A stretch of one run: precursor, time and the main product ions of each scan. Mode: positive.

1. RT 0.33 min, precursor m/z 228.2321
- 72.0811 | 0.060
- 78.9593 | 0.035
- 84.0446 | 0.049
- 147.1565 | 0.034
- 149.0602 | 0.077
- 163.9400 | 0.070
- 180.1369 | 0.035
- 181.0974 | 0.039
- 183.1131 | 0.058
- 184.9091 | 0.034
- 193.8787 | 0.039
- 228.2321 | 1.000

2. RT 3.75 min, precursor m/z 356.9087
- 67.0414 | 0.037
- 90.9766 | 1.000
- 125.0859 | 0.050
- 146.9301 | 0.043
- 147.9961 | 0.055
- 173.8522 | 0.046
- 220.9345 | 0.900
- 275.2180 | 0.050
- 288.9224 | 0.394
- 323.1854 | 0.053
- 343.0717 | 0.059

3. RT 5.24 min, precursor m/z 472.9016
- 64.9777 | 1.000
- 80.9480 | 0.070
- 90.9767 | 0.168
- 141.9184 | 0.048
- 158.9641 | 0.081
- 200.9527 | 0.809
- 324.3840 | 0.050
- 336.9267 | 0.060
- 343.9359 | 0.064

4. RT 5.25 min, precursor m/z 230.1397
- 61.0526 | 0.039
- 68.9724 | 0.038
- 81.0701 | 0.058
- 85.9628 | 0.049
- 95.0856 | 0.057
- 96.0890 | 0.059
- 97.0649 | 0.081
- 108.0066 | 0.049
- 109.1015 | 0.115
- 115.0757 | 0.045
- 117.0004 | 0.042
- 137.0964 | 0.094
- 155.0706 | 0.045
- 155.1061 | 0.052
- 191.1087 | 0.044
- 192.9106 | 0.044
- 195.1383 | 0.108
- 230.1399 | 1.000

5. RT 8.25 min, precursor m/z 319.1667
- 90.9766 | 0.029
- 182.8946 | 0.020
- 184.8892 | 0.592
- 219.1378 | 0.013
- 252.8767 | 0.058
- 319.1665 | 1.000

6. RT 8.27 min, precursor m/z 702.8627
- 90.9766 | 0.491
- 158.9641 | 0.588
- 226.9514 | 1.000
- 227.9553 | 0.039
- 294.9390 | 0.043
- 362.9261 | 0.100
- 430.9146 | 0.024

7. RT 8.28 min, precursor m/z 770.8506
- 90.9766 | 0.553
- 91.8870 | 0.036
- 91.8900 | 0.035
- 158.9641 | 0.548
- 197.8866 | 0.022
- 226.9515 | 1.000
- 227.9545 | 0.022
- 269.0662 | 0.022
- 283.1300 | 0.026
- 294.9378 | 0.021
- 362.9254 | 0.096
- 388.1383 | 0.023
- 430.9138 | 0.032
- 456.5505 | 0.025
- 489.9745 | 0.023
- 579.1183 | 0.023
- 647.0647 | 0.022

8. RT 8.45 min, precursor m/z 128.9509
- 77.9989 | 0.200
- 86.0065 | 0.061
- 87.0041 | 1.000
- 88.9526 | 0.022
- 96.0093 | 0.057
- 111.9684 | 0.045
- 112.9668 | 0.032
- 113.9638 | 0.668

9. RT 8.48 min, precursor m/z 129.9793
- 77.9989 | 0.197
- 79.0180 | 0.047
- 84.0445 | 0.032
- 84.0808 | 0.021
- 86.0065 | 0.052
- 87.0041 | 1.000
- 88.0042 | 0.255
- 88.0231 | 0.085
- 88.9526 | 0.055
- 96.0093 | 0.060
- 97.0096 | 0.096
- 99.0139 | 0.023
- 111.9684 | 0.030
- 112.9668 | 0.022
- 113.9638 | 0.678
- 115.9642 | 0.076

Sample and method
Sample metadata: blank injection
Accession: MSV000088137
